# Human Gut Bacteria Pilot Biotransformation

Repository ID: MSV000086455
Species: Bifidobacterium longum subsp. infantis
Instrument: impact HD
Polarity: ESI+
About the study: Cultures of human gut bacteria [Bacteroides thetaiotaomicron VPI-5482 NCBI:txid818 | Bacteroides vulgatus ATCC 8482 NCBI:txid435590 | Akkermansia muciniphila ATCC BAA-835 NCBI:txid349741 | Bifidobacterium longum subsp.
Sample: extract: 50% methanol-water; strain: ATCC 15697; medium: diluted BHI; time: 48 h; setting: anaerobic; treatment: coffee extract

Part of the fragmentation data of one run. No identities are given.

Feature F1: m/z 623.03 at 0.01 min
#MZ|RA
623.03|100
540.00|77
477.98|30
558.01|27
475.99|17
393.96|16
455.98|15
415.96|12
413.97|10
541.01|8
331.94|7
351.95|6
289.92|4
457.98|4

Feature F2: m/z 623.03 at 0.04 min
#MZ|RA
623.03|100
540.00|72
477.98|28
558.01|28
455.98|13
393.96|13
475.99|13
415.96|12
413.97|10
541.01|8
331.94|7
351.95|6
289.93|4
457.98|3

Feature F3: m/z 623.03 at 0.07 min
#MZ|RA
623.03|100
540.00|75
477.98|30
558.01|28
475.99|17
455.98|15
393.96|14
415.96|12
541.00|9
413.97|9
331.94|8
351.94|7
289.92|4
353.94|4
559.02|4
457.98|4

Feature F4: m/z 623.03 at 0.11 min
#MZ|RA
623.03|100
540.00|82
477.98|31
558.01|27
475.99|19
393.96|15
455.98|13
415.96|11
413.97|11
541.01|10
331.94|8
351.95|6
289.92|4
395.96|4
353.94|3

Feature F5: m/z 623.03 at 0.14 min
#MZ|RA
623.03|100
540.00|79
477.98|30
558.01|27
475.99|18
393.96|18
455.98|15
415.96|12
413.97|11
541.01|9
331.94|7
351.95|7
289.92|5
457.98|4

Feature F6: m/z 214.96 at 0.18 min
#MZ|RA
150.93|100
132.92|74
142.91|20
90.90|13
168.94|11
173.95|9
72.88|9
148.93|6
149.92|6
167.94|6
155.94|5
151.93|4
70.90|4
100.89|4
108.91|3
131.91|3
130.92|3
133.92|3
111.94|3
98.92|3
134.96|3
116.94|2

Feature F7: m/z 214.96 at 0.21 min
#MZ|RA
132.92|100
150.93|99
142.91|23
90.90|18
72.88|13
168.94|13
148.94|9
155.94|6
173.95|6
149.92|5
98.93|5
133.92|5
108.91|5
100.89|4
151.93|4
167.94|4
130.92|4
111.94|4
70.90|3
116.94|3

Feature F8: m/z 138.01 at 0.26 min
#MZ|RA
138.01|100
94.01|65
92.00|43
110.01|31
78.99|19
95.99|14
125.00|13
93.01|10
116.94|7
70.01|6
91.00|5
84.03|5
120.03|4
111.01|4

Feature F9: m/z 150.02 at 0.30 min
#MZ|RA
134.99|100
60.95|44
109.99|26
128.00|23
86.97|21
132.99|17
100.45|15
83.99|12
102.01|11
101.45|11
104.99|10
109.00|10
107.02|9
109.46|9
101.95|8
90.90|7
84.03|7
121.05|6
71.94|6
103.97|6

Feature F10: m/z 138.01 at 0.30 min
#MZ|RA
138.01|100
118.99|78
94.96|47
92.00|46
94.01|43
85.95|27
117.45|25
109.99|25
110.01|24
93.01|18
107.00|15
108.45|15
103.97|15
98.93|14
96.45|14
91.00|13
95.99|13
78.44|13
136.02|11
78.99|11
91.97|10
77.98|9

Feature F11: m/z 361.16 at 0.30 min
#MZ|RA
228.03|100
185.02|96
203.04|70
262.08|59
136.00|56
169.06|54
130.01|48
72.02|48
127.04|43
164.00|43
245.05|39
159.04|35
182.01|35
148.02|30
102.01|28
129.06|28
155.04|22
141.06|21
175.09|21
244.07|21
136.04|20
203.07|19

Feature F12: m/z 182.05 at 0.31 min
#MZ|RA
91.00|100
136.03|65
119.00|55
123.00|49
95.00|48
107.00|23
118.02|10
92.01|7
137.04|7
120.01|6
147.00|6
109.02|6
105.00|5
124.00|5
117.01|4
96.00|3
103.01|3

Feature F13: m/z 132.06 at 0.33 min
#MZ|RA
86.04|100
87.05|12
69.01|11
70.01|7
83.99|7
90.89|4

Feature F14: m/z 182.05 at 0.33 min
#MZ|RA
91.00|100
136.03|58
119.00|56
95.00|40
123.00|39
107.00|12
147.01|7
137.04|6
98.93|6
92.01|5
105.00|5
120.01|5
118.02|5
124.00|4
96.00|4
86.01|4
118.97|4
109.02|4
116.94|4
114.01|4
136.99|3
140.97|3

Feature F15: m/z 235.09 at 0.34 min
#MZ|RA
110.02|100
235.09|47
150.93|23
132.92|21
98.93|20
116.94|11
217.08|9
162.07|9
82.00|8
166.95|6
207.09|6
134.96|6
154.03|5
146.02|5
92.99|5
83.01|4
120.99|4
149.03|4
142.91|4
166.03|4
70.01|4
148.93|4

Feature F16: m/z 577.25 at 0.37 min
#MZ|RA
217.05|100
244.07|60
316.13|49
189.05|45
227.04|35
171.04|27
262.08|25
229.09|22
445.18|22
218.06|20
577.24|18
133.02|17
72.02|16
288.14|16
187.07|15
361.16|15
226.06|13
201.09|12
263.08|11
344.13|11
244.11|10
270.12|9

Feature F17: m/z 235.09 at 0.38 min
#MZ|RA
150.93|100
98.93|74
110.02|61
132.92|58
146.02|36
116.94|36
235.09|28
134.95|27
148.93|17
142.92|15
194.97|14
176.96|12
192.93|11
162.07|10
210.94|10
90.90|9
166.95|9
82.00|9
152.97|9
130.92|8
168.95|8
70.01|7

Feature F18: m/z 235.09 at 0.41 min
#MZ|RA
98.93|100
150.93|76
132.92|61
110.02|41
116.94|38
235.09|31
134.96|27
155.04|26
194.97|20
148.93|19
152.97|16
90.90|14
146.02|14
168.95|13
142.92|13
176.96|12
167.94|10
166.95|9
210.94|7
83.01|7
207.10|7
149.92|7

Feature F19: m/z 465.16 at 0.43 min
#MZ|RA
127.04|100
175.06|89
245.05|73
134.00|45
217.05|33
187.08|21
171.04|17
189.06|17
104.00|17
148.02|14
203.06|14
233.07|13
227.04|13
145.06|9
247.10|9
155.04|8
102.01|8
83.99|8
115.99|7
261.07|7
246.06|6
153.03|6

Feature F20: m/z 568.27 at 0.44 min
#MZ|RA
127.04|100
244.11|79
155.04|71
568.27|52
414.19|42
511.25|34
268.11|23
301.13|21
415.19|21
250.10|17
147.04|14
128.05|14
70.01|12
171.04|12
422.19|12
86.01|12
325.14|10
156.05|8
245.11|8
565.22|8
254.14|6
286.12|6

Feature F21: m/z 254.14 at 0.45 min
#MZ|RA
195.08|100
167.08|28
125.03|20
196.09|11
254.14|9
98.01|8
150.93|7
132.92|7
70.01|6
98.92|4
194.10|4
154.04|3
122.05|3
148.93|3
168.08|2

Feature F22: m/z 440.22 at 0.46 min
#MZ|RA
440.22|100
255.12|40
70.01|10
155.04|10
158.05|9
140.04|8
175.09|8
112.04|7
213.10|6
115.04|6
256.12|5
212.11|5
423.19|5
136.04|5
145.06|4
312.15|4
141.03|4
270.12|3
127.04|3
185.07|3
380.18|3
266.09|3

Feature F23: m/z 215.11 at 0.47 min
#MZ|RA
150.93|100
132.92|86
142.91|22
90.90|17
168.94|11
167.93|9
72.88|7
155.94|7
98.93|6
116.02|6
149.92|6
116.94|6
173.95|5
70.90|5
173.93|3
148.93|3
111.94|3
108.91|3
88.92|3
70.01|2
133.92|2
151.93|2

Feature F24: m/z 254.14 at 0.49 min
#MZ|RA
195.08|100
167.08|25
125.03|22
150.93|20
132.92|19
196.09|10
254.14|7
98.01|7
194.10|5
148.93|5
98.93|5
155.94|5
142.91|4
110.02|4
116.94|3
168.95|3
168.09|3
173.95|3
197.09|3
70.01|3
166.95|3
149.92|3

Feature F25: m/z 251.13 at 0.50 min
#MZ|RA
195.08|100
110.02|46
167.08|32
125.03|22
150.93|15
178.10|15
132.92|13
194.10|9
210.94|8
148.93|7
166.95|7
203.91|7
251.13|7
192.93|7
223.13|6
86.05|5
98.92|5
120.04|5
234.10|5
167.88|4
131.91|4
130.96|4

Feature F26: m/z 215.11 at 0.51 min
#MZ|RA
150.93|100
132.92|84
142.91|17
90.90|14
72.88|13
168.94|12
98.93|9
155.94|8
116.02|7
173.95|7
149.92|6
148.93|5
167.94|5
130.92|5
70.01|4
133.92|4
88.91|4
70.90|4
191.94|3
134.96|3
151.94|3
116.94|3

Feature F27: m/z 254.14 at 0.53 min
#MZ|RA
195.08|100
150.93|75
132.92|40
167.08|25
98.93|19
125.03|17
196.08|15
173.95|14
98.01|14
155.94|12
116.94|12
197.10|11
148.93|10
84.03|9
210.94|9
142.91|8
194.97|8
169.10|7
254.14|7
192.93|7
168.94|7
194.10|6

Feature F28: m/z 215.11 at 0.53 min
#MZ|RA
150.93|100
132.92|97
142.91|23
90.90|19
72.88|11
168.95|11
173.95|11
116.03|9
167.94|8
149.92|8
130.92|8
148.93|8
98.93|7
70.90|6
151.93|6
108.91|5
134.95|5
155.94|5
116.94|4
70.01|4
72.02|3
88.92|3

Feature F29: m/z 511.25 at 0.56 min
#MZ|RA
127.04|100
155.04|80
187.08|54
357.16|35
454.22|26
511.25|24
325.14|16
268.11|16
244.11|14
250.10|9
156.05|7
188.08|7
70.01|7
455.23|6
128.05|6
228.07|6
326.14|5
171.04|4
167.05|4
358.17|4
297.14|4
86.01|3

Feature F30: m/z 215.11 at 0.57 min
#MZ|RA
150.93|100
132.92|90
142.91|22
168.95|18
90.90|16
72.88|11
155.94|8
173.95|7
98.92|6
149.92|6
116.03|6
70.90|6
108.91|5
167.94|5
131.91|4
130.93|4
148.94|4
133.92|4
100.89|4
116.94|4
111.94|3
191.94|3
